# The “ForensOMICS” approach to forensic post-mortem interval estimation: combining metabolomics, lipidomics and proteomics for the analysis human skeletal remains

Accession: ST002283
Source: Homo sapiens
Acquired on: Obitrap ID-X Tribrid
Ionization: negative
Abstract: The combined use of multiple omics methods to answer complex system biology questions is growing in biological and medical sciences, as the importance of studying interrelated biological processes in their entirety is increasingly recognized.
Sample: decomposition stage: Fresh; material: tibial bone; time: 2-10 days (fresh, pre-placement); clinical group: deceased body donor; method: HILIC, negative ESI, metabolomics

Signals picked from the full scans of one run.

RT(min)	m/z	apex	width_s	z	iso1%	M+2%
5.47	1191.764	1.0e5	6	1	75	34
5.47	712.498	9.9e4	13	-	-	-
5.47	685.479	9.3e4	14	1	63	-
5.47	915.595	3.9e4	5	1	66	-
5.47	735.519	3.7e4	6	-	-	-
5.47	809.484	3.5e4	10	1	68	-
5.47	961.600	3.4e4	4	-	-	-
5.48	518.383	9.0e4	5	-	-	-
5.48	535.373	4.9e4	4	-	-	-
5.48	472.378	3.7e4	6	1	45	-
5.48	618.351	3.5e4	11	-	-	-
5.48	632.359	2.8e4	6	-	-	-
5.49	749.543	2.9e4	6	-	-	-
5.50	653.497	7.3e4	6	1	52	-
5.51	479.372	1.2e5	6	1	32	-
5.51	519.387	4.5e4	8	1	35	-
5.51	724.870	3.4e4	22	-	-	-
5.54	773.531	9.3e4	6	1	57	-
5.54	685.340	2.7e4	8	-	-	-
5.60	532.399	5.0e4	5	1	26	-
5.61	674.510	3.7e4	12	1	42	-
5.61	793.489	3.2e4	8	-	-	-
5.65	526.446	1.4e5	6	1	29	-
5.66	543.436	7.6e4	6	1	44	-
5.66	488.891	2.9e4	30	-	-	-
5.67	516.417	6.8e4	6	1	42	30
5.67	523.362	6.1e4	5	1	38	-
5.68	640.422	3.3e4	6	1	56	-
5.70	719.506	3.5e4	14	1	60	-
5.70	731.329	3.2e4	24	-	-	-
5.71	1181.747	3.6e4	6	1	91	-
5.71	469.911	3.4e4	58	-	-	-
5.72	789.535	3.6e4	6	1	57	-
5.73	694.488	3.0e4	9	-	-	-
5.74	445.258	1.1e5	168	-	-	-
5.74	518.300	2.8e4	14	-	-	-
5.76	409.309	1.4e5	5	1	29	-
5.76	671.484	3.0e4	20	-	-	-
5.76	697.507	2.8e4	8	-	-	-
5.77	569.451	1.2e5	6	1	40	-
5.77	456.250	3.0e4	112	-	-	-
5.78	542.432	1.0e5	6	-	-	-
5.78	666.438	5.0e4	6	1	46	-
5.78	544.430	3.7e4	5	-	-	-
5.83	510.879	7.4e4	179	-	-	-
5.85	766.577	3.5e4	8	-	-	-
5.88	765.574	7.3e4	7	-	-	-
5.89	885.546	1.3e5	6	1	60	22
5.89	937.508	7.4e4	6	1	52	21
5.89	703.513	5.4e4	12	-	-	-
5.89	561.301	3.4e4	34	-	-	-
5.89	791.590	3.2e4	7	-	-	-
5.89	377.243	2.8e4	96	-	-	-
5.89	863.504	2.8e4	5	-	-	-
5.90	723.519	3.9e4	6	1	56	36
5.90	785.511	2.9e4	6	1	39	-
5.91	869.521	1.2e5	6	1	44	16
5.91	1005.495	3.9e4	8	1	60	-
5.91	791.506	3.0e4	3	-	-	-
5.91	931.491	2.8e4	6	-	-	-
5.92	633.411	3.8e4	5	1	31	-
5.92	673.522	3.7e4	8	1	64	-
5.92	711.427	2.8e4	4	-	-	-
5.93	660.431	6.9e4	5	1	30	-
5.93	757.417	5.2e4	5	1	51	-
5.95	745.547	1.2e5	6	1	37	-
5.96	390.901	3.7e4	45	-	-	-
5.97	677.497	2.8e4	15	1	50	-
6.01	578.866	5.3e4	64	-	-	-
6.01	694.487	3.6e4	9	1	31	-
6.01	748.565	2.8e4	6	-	-	-
6.03	747.562	6.6e4	8	-	-	-
6.03	718.536	4.4e4	5	1	51	-
6.03	649.371	3.6e4	37	-	-	-
6.04	759.563	9.9e4	6	1	39	-
6.04	560.347	8.7e4	75	-	-	-
6.05	726.384	7.7e4	75	1	50	31
6.05	772.374	7.3e4	64	1	73	36
6.05	730.327	4.9e4	17	-	-	-
6.05	844.413	3.0e4	25	-	-	-
6.05	611.465	3.0e4	7	1	40	-
6.05	798.424	2.9e4	6	-	-	-
6.06	650.366	4.1e4	26	-	-	-
6.06	845.414	2.7e4	8	-	-	-
6.08	831.545	1.2e5	6	1	53	15
6.08	899.532	5.8e4	6	1	53	-
6.09	712.480	4.6e4	7	1	62	-
6.09	377.243	3.1e4	17	-	-	-
6.10	1136.651	5.0e4	5	1	71	-
6.10	967.518	3.1e4	6	1	55	-
6.11	588.474	1.0e5	6	1	36	32
6.11	615.493	9.9e4	6	1	40	-
6.11	614.497	3.0e4	12	-	-	-
6.12	508.874	4.8e4	46	-	-	-
6.12	922.606	4.6e4	6	1	61	-
6.13	746.484	2.9e4	6	-	-	-
6.15	943.200	1.4e5	5	1	64	53
6.15	941.201	1.2e5	5	1	95	-
6.16	1065.207	5.3e4	5	1	93	98
6.16	606.322	4.6e4	45	-	-	-
6.16	1020.217	4.0e4	4	1	82	46
6.16	745.481	3.8e4	11	-	-	-
6.16	1019.217	3.7e4	5	-	-	-
6.17	646.854	4.5e4	26	-	-	-
6.19	684.337	4.8e4	31	-	-	-
6.19	744.552	4.2e4	6	-	-	-
6.19	786.840	2.7e4	19	-	-	-
6.21	703.513	6.6e4	9	1	50	-
6.22	656.883	5.3e4	57	-	-	-
6.22	697.523	4.4e4	16	-	-	-
6.22	708.825	2.9e4	31	-	-	-
6.23	557.451	5.8e4	5	1	42	-
6.23	530.432	5.6e4	6	1	46	45
6.23	718.853	4.5e4	26	-	-	-
6.23	654.439	3.2e4	5	-	-	-
6.24	540.461	9.5e4	6	1	35	-
6.24	644.848	4.2e4	49	-	-	-
6.24	372.900	3.2e4	28	-	-	-
6.25	517.298	6.9e4	29	-	-	-
6.26	374.905	6.3e4	94	-	-	-
6.26	605.334	4.2e4	17	-	-	-
6.26	484.328	2.9e4	58	-	-	-
6.26	631.345	2.7e4	26	-	-	-
6.27	720.408	3.2e4	26	-	-	-
6.28	699.476	3.3e4	5	1	63	-
6.29	504.863	5.1e4	38	-	-	-
6.29	560.443	3.6e4	5	1	40	-
6.29	444.889	3.1e4	54	-	-	-
6.30	735.563	6.7e4	6	1	45	-
6.30	570.472	4.6e4	5	1	39	-
6.31	582.878	1.1e5	101	1	17	-
6.31	723.587	7.0e4	11	1	50	-
6.31	368.888	4.3e4	57	-	-	-
6.31	820.574	2.7e4	10	-	-	-
6.32	706.597	1.2e5	7	1	54	14
6.32	696.568	8.2e4	7	1	48	38
6.32	576.861	4.4e4	55	-	-	-
6.33	509.350	1.1e5	169	1	27	-
6.34	442.892	6.8e4	108	-	-	-
6.34	440.887	4.3e4	40	-	-	-
6.34	544.414	4.3e4	6	1	33	-
6.34	640.838	3.6e4	22	-	-	-
6.35	650.866	7.4e4	58	-	-	-
6.35	441.279	2.9e4	63	-	-	-
6.36	681.528	6.5e4	9	-	-	-
6.36	572.850	4.5e4	29	-	-	-
6.36	436.875	4.4e4	10	-	-	-
6.36	676.391	4.3e4	50	-	-	-
6.37	712.836	3.4e4	16	-	-	-
6.38	482.331	8.6e4	60	-	-	-
6.38	648.368	7.6e4	46	-	-	-
6.38	896.583	4.7e4	4	1	48	39
6.38	613.477	3.7e4	3	-	-	-
6.39	974.599	1.2e5	5	1	56	18
6.39	586.459	4.5e4	4	1	62	32
6.39	421.279	4.2e4	8	-	-	-
6.39	1042.586	3.3e4	5	1	62	-
6.39	682.532	2.9e4	11	-	-	-
6.40	935.591	3.9e4	4	1	44	-
6.41	1087.499	8.1e4	4	1	43	-
6.41	941.495	7.4e4	4	-	-	-
6.41	1081.481	6.9e4	11	-	-	-
6.41	535.383	6.1e4	47	-	-	-
6.41	900.525	5.8e4	10	-	-	-
6.41	566.477	5.3e4	7	1	36	-
6.41	943.495	3.3e4	11	-	-	-
6.41	1025.468	3.2e4	10	-	-	-
6.41	574.445	3.2e4	4	-	-	-
6.41	1155.486	3.1e4	3	1	72	-
6.42	873.508	1.4e5	10	1	45	-
6.42	596.487	1.2e5	6	1	46	-
6.42	1013.494	1.2e5	10	1	54	-
6.42	889.493	7.5e4	10	-	-	-
6.42	953.530	5.8e4	10	-	-	-
6.42	439.352	5.7e4	12	-	-	-
6.42	968.512	3.8e4	11	-	-	-
6.42	583.213	3.6e4	15	-	-	-
6.42	377.299	3.5e4	77	-	-	-
6.42	958.484	3.4e4	11	-	-	-
6.42	417.285	3.3e4	6	-	-	-
6.42	807.427	3.0e4	3	-	-	-
6.42	422.300	2.8e4	9	-	-	-
6.43	867.515	1.4e5	8	1	51	-
6.43	469.127	3.9e4	14	-	-	-
6.44	687.498	4.3e4	5	-	-	-
6.44	651.471	2.8e4	10	-	-	-
6.44	930.532	2.8e4	6	-	-	-
6.44	895.493	2.7e4	8	1	90	-
6.45	1079.836	4.5e4	7	1	65	-
6.45	899.509	4.2e4	8	-	-	-
6.45	890.497	3.7e4	11	-	-	-
6.45	901.531	3.1e4	8	-	-	-
6.46	753.381	8.5e4	5	-	-	-
6.46	831.524	5.8e4	8	-	-	-
6.46	747.328	5.1e4	4	-	-	-
6.46	697.523	5.0e4	10	1	44	-
6.46	742.803	3.6e4	5	-	-	-
6.47	765.572	1.1e5	7	1	54	15
6.47	742.812	9.1e4	4	-	-	-
6.47	754.389	9.1e4	3	-	-	-
6.47	861.542	6.3e4	7	1	66	36
6.47	929.530	3.9e4	8	-	-	-
6.47	821.506	3.4e4	9	-	-	-
6.48	832.538	1.2e5	9	1	45	-
6.48	786.575	3.3e4	7	1	76	-
6.48	713.473	3.1e4	9	-	-	-
6.48	897.489	2.9e4	7	-	-	-
6.49	561.393	3.9e4	7	-	-	-
6.50	494.150	3.9e4	16	-	-	-
6.50	512.176	2.8e4	12	-	-	-
6.51	875.508	5.5e4	10	1	52	-
6.51	1009.482	4.4e4	7	1	43	45
6.51	957.479	4.0e4	11	-	-	-
6.51	935.512	3.1e4	8	-	-	-
6.52	942.499	3.7e4	11	-	-	-
6.52	1082.484	3.6e4	12	-	-	-
6.54	1149.468	4.6e4	5	1	52	-
6.54	826.556	5.2e4	6	1	54	-
6.54	1155.486	4.5e4	5	1	40	-
6.54	776.542	3.1e4	6	1	58	-
6.55	760.555	7.8e4	6	1	49	-
6.55	809.611	2.8e4	2	-	-	-
6.55	369.084	2.8e4	6	-	-	-
6.56	488.321	4.7e4	120	-	-	-
6.56	679.513	3.5e4	7	1	48	-
6.56	727.498	3.4e4	6	1	50	-
6.56	655.361	2.9e4	6	-	-	-
6.59	909.552	7.2e4	6	-	-	-
6.59	977.540	4.8e4	6	1	40	-
6.59	713.553	2.9e4	6	-	-	-
6.60	724.607	4.5e4	6	-	-	-
6.61	681.528	3.5e4	7	-	-	-
6.61	451.377	2.8e4	7	-	-	-
6.62	910.556	3.5e4	8	-	-	-
6.63	623.450	6.9e4	5	1	54	27
6.63	517.298	6.5e4	33	-	-	-
6.63	640.441	2.8e4	5	-	-	-
6.65	684.337	5.1e4	38	-	-	-
6.66	705.528	6.3e4	15	1	44	-
6.66	458.878	4.6e4	18	-	-	-
6.66	707.542	3.0e4	8	-	-	-
6.67	702.541	5.8e4	9	-	-	-
6.67	775.949	5.7e4	6	2	86	-
6.67	873.666	3.5e4	8	1	47	-
6.67	809.942	2.8e4	5	-	-	-
6.70	445.219	4.0e4	9	-	-	-
6.71	870.542	3.6e4	8	-	-	-
6.72	949.606	6.9e4	6	1	52	-
6.72	559.471	3.1e4	11	-	-	-
6.72	769.447	2.7e4	32	-	-	-
6.73	466.301	7.9e4	35	-	-	-
6.73	762.941	3.5e4	7	2	80	-
6.74	908.628	4.7e4	6	1	62	-
6.76	698.583	5.4e4	6	1	51	32
6.76	620.454	4.8e4	4	-	-	-
6.76	526.866	4.2e4	15	-	-	-
6.76	605.334	4.2e4	11	-	-	-
6.76	594.852	3.9e4	13	-	-	-
6.76	361.124	3.2e4	33	-	-	-
6.76	724.809	2.9e4	13	-	-	-
6.76	588.397	5.2e4	5	1	44	82
6.76	666.459	4.0e4	5	1	65	-
6.76	720.542	2.7e4	5	-	-	-
6.77	598.503	7.2e4	5	1	39	-
6.77	718.853	5.1e4	15	-	-	-
6.77	567.454	4.2e4	5	1	52	-
6.77	631.345	3.5e4	18	-	-	-
6.77	724.870	2.8e4	16	-	-	-
6.78	708.612	9.9e4	6	1	56	12
6.78	508.471	4.6e4	6	-	-	-
6.78	1053.926	4.4e4	4	1	77	-
6.78	733.559	4.1e4	10	-	-	-
6.78	725.603	3.9e4	5	-	-	-
6.78	509.475	3.1e4	5	-	-	-
6.79	829.570	4.9e4	6	1	40	-
6.79	728.557	3.2e4	13	-	-	-
6.80	762.454	2.7e4	32	-	-	-
6.81	812.547	9.4e4	5	1	44	-
6.81	734.532	9.3e4	5	1	47	39
6.81	828.573	5.7e4	6	-	-	-
6.81	584.487	5.2e4	5	1	43	-
6.81	618.351	4.8e4	12	-	-	-
6.81	1079.486	3.8e4	5	-	-	-
6.81	748.429	3.0e4	34	-	-	-
6.81	902.542	2.9e4	6	1	54	-
6.82	1015.510	7.3e4	7	1	64	-
6.82	1011.498	4.5e4	7	1	56	-
6.82	820.575	2.9e4	6	-	-	-
6.83	1021.527	1.3e5	6	1	47	18
6.83	689.554	1.3e5	6	1	48	-
6.83	801.543	1.0e5	6	-	-	-
6.83	834.555	4.6e4	6	-	-	-
6.83	1090.518	4.2e4	5	-	-	-
6.83	1157.502	4.0e4	6	-	-	-
6.83	970.528	2.9e4	5	-	-	-
6.83	1084.500	2.8e4	6	-	-	-
6.84	879.536	1.2e5	6	1	60	30
6.84	807.537	1.2e5	6	1	49	44
6.84	947.522	8.9e4	6	1	47	24
6.84	766.570	7.9e4	6	1	48	-
6.84	875.524	7.2e4	6	1	51	38
6.84	516.425	4.2e4	4	-	-	-
6.84	869.531	4.2e4	6	-	-	-
6.85	891.509	3.4e4	5	-	-	-
6.86	731.544	7.9e4	6	1	48	-
6.86	1089.514	7.5e4	6	-	-	-
6.86	1083.497	5.6e4	6	-	-	-
6.86	1151.484	3.8e4	6	-	-	-
6.86	863.559	2.9e4	9	1	65	-
6.87	943.511	4.3e4	7	-	-	-
6.87	698.410	2.8e4	14	-	-	-
6.88	624.518	7.6e4	5	1	44	-
6.88	616.411	5.9e4	5	-	-	-
6.88	674.501	5.1e4	5	1	47	-
6.89	534.486	7.8e4	3	-	-	-
6.89	692.475	4.3e4	5	-	-	-
6.89	614.413	4.2e4	5	-	-	-
6.89	699.476	3.3e4	14	-	-	-
6.90	1105.958	4.1e4	3	1	84	47
6.90	646.470	3.7e4	5	-	-	-
6.90	593.469	3.5e4	5	-	-	-
6.91	563.430	6.6e4	5	1	48	-
6.91	759.575	4.4e4	7	1	41	-
6.92	721.410	3.9e4	18	-	-	-
6.93	639.446	4.9e4	5	1	39	-
6.93	440.284	2.8e4	11	-	-	-
6.96	1093.235	4.7e4	5	1	95	99
6.97	1139.226	5.6e4	5	1	94	93
6.97	1130.261	4.4e4	5	1	59	-
6.97	873.607	3.0e4	26	-	-	-
6.97	878.550	2.8e4	10	-	-	-
6.98	1033.526	5.1e4	6	1	57	-
6.98	813.543	4.2e4	5	1	51	-
6.98	959.522	3.8e4	5	-	-	-
6.98	1027.509	3.2e4	4	1	46	-
6.99	965.539	9.4e4	6	1	47	16
6.99	810.562	9.2e4	6	-	-	-
6.99	751.550	6.5e4	6	1	47	-
6.99	891.535	6.4e4	5	1	37	-
6.99	819.537	4.1e4	6	1	41	38
6.99	887.523	3.6e4	5	1	43	-
6.99	1095.495	2.8e4	6	-	-	-
7.00	905.656	4.3e4	6	1	46	-
7.00	519.405	3.3e4	4	-	-	-
7.01	701.554	5.8e4	5	1	36	-
7.01	1101.514	3.2e4	5	1	65	-
7.02	720.408	5.9e4	35	-	-	-
7.02	811.565	4.5e4	6	-	-	-
7.02	561.346	3.0e4	15	-	-	-
7.03	412.121	5.9e4	14	1	24	-
7.03	844.412	2.9e4	14	-	-	-
7.04	439.282	7.5e4	33	-	-	-
7.04	510.348	3.3e4	34	-	-	-
7.04	798.424	3.3e4	33	1	71	-
7.04	678.360	2.8e4	6	-	-	-
7.05	722.405	2.9e4	5	-	-	-
7.05	518.300	2.7e4	22	-	-	-
7.05	775.594	9.1e4	8	1	52	17
7.06	726.384	8.9e4	35	1	55	21
7.06	441.279	3.5e4	10	-	-	-
7.06	709.361	3.5e4	16	-	-	-
7.06	401.923	2.9e4	18	-	-	-
7.07	730.327	4.2e4	5	1	56	31
7.08	772.374	8.0e4	8	1	56	-
7.08	635.502	4.8e4	6	-	-	-
7.08	452.311	4.6e4	15	-	-	-
7.08	601.376	3.8e4	5	-	-	-
7.08	720.485	2.9e4	3	-	-	-
7.08	612.298	2.7e4	21	-	-	-
7.09	739.534	4.3e4	4	-	-	-
7.09	787.594	3.5e4	8	1	49	-
7.09	422.111	3.0e4	12	-	-	-
7.10	504.863	6.9e4	29	-	-	-
7.10	700.410	3.0e4	29	-	-	-
7.10	481.424	2.8e4	5	-	-	-
7.11	588.836	5.1e4	9	-	-	-
7.11	645.522	3.3e4	7	-	-	-
7.11	420.904	3.2e4	7	-	-	-
7.11	636.506	2.8e4	5	-	-	-
7.12	650.866	1.1e5	24	1	14	-
7.12	788.542	1.1e5	9	1	56	-
7.12	718.853	6.8e4	15	-	-	-
7.12	661.399	5.5e4	6	-	-	-
7.12	718.363	4.9e4	4	1	59	-
7.12	471.280	4.3e4	7	-	-	-
7.12	797.591	3.4e4	8	-	-	-
7.12	468.895	3.2e4	11	-	-	-
7.12	523.235	3.2e4	9	-	-	-
7.13	405.302	1.3e5	12	-	-	-
7.13	573.482	1.2e5	5	1	34	-
7.13	686.427	1.0e5	14	1	50	-
7.13	445.219	1.0e5	7	-	-	-
7.13	510.879	9.6e4	28	-	-	-
7.13	807.623	9.1e4	10	-	-	-
7.13	708.524	8.5e4	7	1	61	-
7.13	438.287	7.0e4	8	-	-	-
7.13	572.850	6.8e4	33	-	-	-
7.13	585.483	6.7e4	5	-	-	-
7.13	683.504	6.7e4	6	1	40	-
7.13	534.282	6.1e4	8	-	-	-
